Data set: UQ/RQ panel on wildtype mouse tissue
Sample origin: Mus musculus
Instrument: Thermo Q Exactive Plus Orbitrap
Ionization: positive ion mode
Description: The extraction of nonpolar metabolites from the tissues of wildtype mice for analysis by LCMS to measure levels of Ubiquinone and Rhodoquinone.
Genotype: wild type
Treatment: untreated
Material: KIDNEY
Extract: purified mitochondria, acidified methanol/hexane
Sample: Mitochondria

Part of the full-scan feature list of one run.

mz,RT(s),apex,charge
768.792,82,4.4e4,-
826.563,82,3.3e4,-
854.575,82,5.5e4,-
802.570,82,5.4e4,-
731.605,82,5.2e4,-
748.532,83,6.4e4,-
903.589,83,4.5e4,-
692.528,83,4.3e4,-
731.599,83,5.1e4,-
866.473,83,3.6e4,-
853.530,83,5.6e4,-
877.550,83,4.6e4,-
692.537,83,4.0e4,-
862.624,83,3.5e4,-
717.552,83,3.6e4,-
931.614,84,5.3e4,-
722.611,84,4.8e4,-
850.480,84,4.1e4,-
716.542,84,8.6e4,1
892.503,84,4.8e4,1
878.571,84,3.8e4,-
803.556,85,3.9e4,-
854.577,85,6.3e4,-
861.542,85,3.5e4,-
927.744,85,5.2e4,-
878.587,85,4.2e4,-
748.520,85,4.1e4,-
845.554,85,3.4e4,-
769.445,85,6.6e4,-
883.521,85,5.5e4,-
942.482,85,4.2e4,-
882.502,85,3.6e4,-
943.489,85,4.8e4,-
704.569,86,6.4e4,-
950.534,86,3.5e4,-
731.605,86,4.7e4,-
903.590,86,4.5e4,-
914.577,86,4.4e4,-
866.450,86,4.1e4,-
672.526,87,9.4e4,1
842.592,87,3.6e4,-
737.585,87,4.6e4,-
878.588,87,4.2e4,-
935.542,87,4.0e4,-
822.482,87,4.7e4,-
731.591,87,4.0e4,-
722.592,87,3.6e4,-
882.498,87,3.5e4,-
765.549,88,1.1e5,-
931.613,88,4.9e4,-
741.526,88,4.7e4,-
903.575,88,4.4e4,-
878.573,88,3.9e4,-
853.526,88,5.6e4,-
861.523,88,3.3e4,-
773.597,88,3.5e4,-
858.511,89,5.4e4,-
957.523,89,4.6e4,-
903.591,89,4.4e4,-
850.503,89,4.1e4,-
731.595,89,5.0e4,-
872.547,89,3.5e4,-
722.612,89,4.3e4,-
853.535,90,4.8e4,-
866.470,90,3.7e4,-
892.507,90,4.9e4,-
885.543,90,8.9e4,-
925.515,90,7.1e4,-
802.568,90,6.6e4,-
862.649,90,5.5e4,-
877.543,90,4.0e4,-
773.593,90,3.5e4,-
903.571,90,3.3e4,-
864.588,90,5.5e4,-
803.552,90,4.5e4,-
692.534,90,4.1e4,-
861.543,91,3.4e4,-
878.583,91,5.1e4,-
748.523,91,3.8e4,-
741.526,91,5.4e4,-
822.480,91,4.7e4,-
864.580,91,5.0e4,-
853.533,91,4.0e4,-
891.585,91,3.7e4,-
802.552,92,5.3e4,-
731.598,92,5.0e4,-
882.501,92,3.5e4,-
861.531,92,4.1e4,-
877.540,92,3.8e4,-
927.753,92,6.6e4,-
866.469,93,3.3e4,-
854.583,93,4.8e4,-
914.572,93,3.8e4,-
802.567,93,6.9e4,-
773.614,93,3.3e4,-
722.611,94,4.4e4,-
737.588,94,4.0e4,-
850.502,94,3.7e4,-
842.598,94,4.0e4,-
878.572,95,4.3e4,-
722.593,95,3.5e4,-
759.220,95,1.2e5,-
731.599,95,5.1e4,-
853.525,95,4.8e4,-
854.586,95,4.2e4,-
862.648,95,3.5e4,-
864.594,96,5.1e4,-
737.579,96,3.9e4,-
737.586,96,4.1e4,-
769.267,96,4.0e4,-
722.612,96,3.4e4,-
957.513,96,3.7e4,-
861.526,96,3.5e4,-
878.585,96,4.5e4,-
826.577,97,4.0e4,-
864.581,97,4.9e4,-
935.540,97,4.3e4,-
892.502,97,4.2e4,-
803.549,97,4.1e4,-
839.536,97,7.6e4,-
926.525,97,4.1e4,-
914.585,98,4.0e4,-
731.590,98,5.6e4,-
869.472,98,5.1e4,-
748.524,98,3.4e4,-
866.474,98,3.3e4,-
892.513,98,4.2e4,-
866.449,98,4.1e4,-
862.623,98,3.2e4,-
864.594,98,4.2e4,-
877.540,98,3.3e4,-
874.504,99,3.4e4,-
826.576,99,3.6e4,-
768.792,99,3.5e4,-
731.590,99,5.0e4,-
722.609,99,4.1e4,-
942.481,99,3.6e4,-
731.582,99,5.3e4,-
842.593,99,3.7e4,-
773.593,100,3.7e4,-
878.579,100,4.1e4,-
858.526,100,8.5e4,-
864.577,100,5.0e4,-
949.508,100,3.5e4,-
869.463,100,4.4e4,-
824.480,100,3.3e4,-
914.585,101,4.2e4,-
878.574,101,4.2e4,-
874.476,101,3.9e4,-
854.578,101,6.1e4,-
869.468,101,5.3e4,-
737.582,101,3.4e4,-
944.492,101,3.8e4,-
892.506,101,4.1e4,-
860.503,101,6.5e4,-
935.543,101,3.9e4,-
844.501,101,3.5e4,-
942.478,102,4.6e4,-
842.608,102,3.7e4,-
866.473,102,3.3e4,-
864.586,102,4.8e4,-
802.550,102,6.4e4,-
881.611,102,5.9e4,-
797.590,102,7.0e4,-
877.550,102,4.8e4,-
882.501,102,3.5e4,-
731.596,102,4.2e4,-
850.480,103,6.0e4,-
925.514,103,9.0e4,-
825.467,103,5.8e4,-
822.481,103,4.7e4,-
802.572,103,5.7e4,-
935.535,103,4.0e4,-
737.586,103,3.5e4,-
686.540,103,5.1e4,-
944.484,103,4.9e4,-
803.557,103,3.9e4,-
914.580,103,4.1e4,-
844.497,103,3.7e4,-
914.574,103,3.7e4,-
874.504,103,3.4e4,-
861.521,103,3.3e4,-
824.458,104,4.5e4,-
826.479,104,3.3e4,-
945.489,104,3.4e4,-
769.266,104,3.3e4,-
874.479,105,3.9e4,-
860.502,105,6.0e4,-
824.479,105,3.2e4,-
802.549,105,5.2e4,-
894.526,105,3.3e4,1
943.486,105,5.5e4,-
737.585,105,3.6e4,-
864.600,105,4.4e4,-
882.499,105,3.9e4,-
927.750,105,6.0e4,-
931.614,106,4.4e4,-
748.523,106,3.9e4,-
950.532,106,3.9e4,-
731.584,106,3.7e4,-
878.578,106,4.0e4,-
914.587,106,3.6e4,-
853.513,106,5.7e4,-
858.562,106,5.2e4,-
935.547,107,4.6e4,-
876.560,107,9.1e4,1
927.525,107,6.1e4,-
926.530,107,5.8e4,-
852.512,107,1.1e5,-
722.611,107,4.1e4,-
861.522,107,3.4e4,-
600.510,107,3.4e4,-
866.450,107,4.4e4,-
886.543,108,5.1e4,-
949.517,108,5.0e4,-
844.498,108,3.2e4,-
642.517,108,5.6e4,-
802.547,108,5.4e4,-
741.527,108,5.0e4,-
892.500,108,4.2e4,-
881.609,108,6.5e4,-
863.569,108,6.8e4,-
882.485,108,3.5e4,-
748.520,109,3.3e4,-
882.501,109,3.5e4,-
605.545,109,9.1e4,-
803.550,109,4.3e4,-
743.565,109,4.0e4,-
844.486,109,3.5e4,-
914.583,109,4.2e4,-
858.528,109,6.4e4,-
731.597,109,4.1e4,-
861.523,109,3.3e4,-
802.680,110,5.4e4,-
737.580,110,3.4e4,-
858.561,110,5.3e4,-
802.547,110,5.8e4,-
864.581,110,4.4e4,-
892.504,110,4.2e4,-
878.577,110,4.1e4,-
927.751,111,5.6e4,-
748.625,111,7.7e4,-
858.528,111,6.5e4,-
877.557,111,4.9e4,-
850.481,111,4.9e4,-
935.536,111,3.6e4,-
884.520,111,7.3e4,-
826.567,111,3.7e4,-
874.501,111,3.5e4,-
903.576,112,4.4e4,-
748.531,112,3.9e4,-
878.587,112,3.9e4,-
731.584,112,4.7e4,-
862.624,112,3.6e4,-
903.587,113,4.5e4,-
802.568,113,6.4e4,-
854.579,113,4.9e4,-
878.570,113,3.6e4,-
884.529,113,8.6e4,-
731.599,113,3.9e4,-
773.598,113,3.9e4,-
875.731,113,3.6e4,-
869.466,113,4.0e4,-
882.492,114,3.6e4,-
926.529,114,5.0e4,-
878.580,114,4.7e4,-
914.583,114,3.9e4,-
722.613,114,3.3e4,-
860.496,114,5.5e4,-
853.519,114,4.1e4,-
773.592,114,3.5e4,-
861.536,115,3.6e4,-
600.503,115,3.5e4,-
858.529,115,7.0e4,-
864.590,115,3.7e4,-
866.448,115,4.1e4,-
731.582,116,4.0e4,-
869.470,116,3.8e4,-
860.485,116,3.7e4,-
799.672,116,3.8e4,-
892.510,116,4.0e4,-
943.488,116,5.0e4,-
864.578,116,4.6e4,-
799.680,117,4.1e4,-
773.590,117,3.9e4,-
826.576,117,3.6e4,-
842.608,118,3.7e4,-
862.621,118,3.6e4,-
866.449,118,4.7e4,-
882.591,118,4.1e4,-
722.612,118,3.4e4,-
931.614,118,5.1e4,-
842.592,118,3.6e4,-
631.553,119,8.5e4,-
860.610,119,5.2e4,-
741.531,119,4.3e4,-
886.560,119,4.0e4,-
722.594,119,3.2e4,-
860.510,119,4.5e4,-
748.625,120,8.2e4,-
802.546,120,5.2e4,-
854.586,120,4.3e4,-
875.735,120,3.8e4,-
731.590,120,4.0e4,-
852.506,120,6.9e4,1
802.564,120,6.6e4,-
799.673,120,4.9e4,-
892.501,120,3.8e4,-
944.490,120,3.7e4,-
903.581,120,4.4e4,-
853.526,121,4.1e4,-
927.531,121,4.4e4,-
878.581,121,4.0e4,1
862.621,122,4.0e4,-
914.585,122,3.9e4,-
903.591,122,4.1e4,-
803.549,122,3.8e4,-
853.520,122,3.8e4,-
866.448,122,3.7e4,-
931.604,123,4.2e4,-
733.561,123,3.9e4,-
886.544,123,4.8e4,-
949.513,123,3.5e4,-
773.602,123,3.6e4,-
748.623,124,9.4e4,-
886.559,124,4.4e4,-
860.507,124,3.7e4,-
854.584,124,4.7e4,-
852.522,124,7.7e4,-
802.548,124,8.9e4,-
878.571,124,4.3e4,-
731.585,124,4.3e4,-
858.568,125,8.6e4,-
872.713,125,5.6e4,-
799.674,125,5.4e4,-
903.577,125,4.7e4,-
823.625,125,4.0e4,-
957.519,125,3.9e4,-
716.533,125,3.7e4,-
803.546,125,4.9e4,-
878.589,125,4.5e4,-
862.647,125,4.1e4,-
927.527,125,4.9e4,-
860.612,125,4.5e4,-
931.618,125,4.2e4,-
864.604,125,3.8e4,-
737.587,125,4.3e4,-
864.580,126,4.5e4,-
891.601,126,5.3e4,-
957.526,126,3.5e4,-
748.604,126,7.7e4,-
944.494,126,3.3e4,-
748.624,127,8.3e4,-
942.486,127,3.6e4,-
860.490,127,4.3e4,-
931.601,127,3.8e4,-
944.491,127,3.7e4,-
874.501,127,3.2e4,-
775.537,127,1.0e5,-
864.588,127,3.8e4,-
850.480,128,4.1e4,-
878.582,128,4.5e4,-
886.555,128,4.2e4,-
903.586,128,4.6e4,-
731.581,128,3.8e4,-
862.647,129,4.2e4,-
892.509,129,3.9e4,-
914.587,129,3.9e4,-
864.581,130,4.4e4,-
722.611,130,4.3e4,-
760.223,130,1.1e5,-
878.586,130,5.1e4,-
860.491,130,4.4e4,-
802.560,130,7.5e4,-
731.588,130,4.8e4,-
733.560,130,3.8e4,-
773.595,131,5.7e4,-
931.615,131,4.6e4,-
927.749,131,6.5e4,-
874.531,131,3.2e4,-
748.603,131,9.2e4,-
927.523,131,4.7e4,-
860.618,131,4.1e4,-
908.627,132,8.7e4,-
903.579,132,3.9e4,-
934.536,132,8.8e4,-
873.558,132,3.7e4,-
722.611,132,4.2e4,-
942.490,132,3.8e4,-
854.577,132,5.3e4,-
748.623,132,1.1e5,-
858.573,132,9.2e4,-
924.738,132,5.4e4,-
892.520,132,3.3e4,-
862.619,133,4.3e4,-
864.587,133,4.1e4,-
862.648,133,4.3e4,-
826.567,133,4.9e4,-
931.609,133,4.7e4,-
927.529,133,4.4e4,-
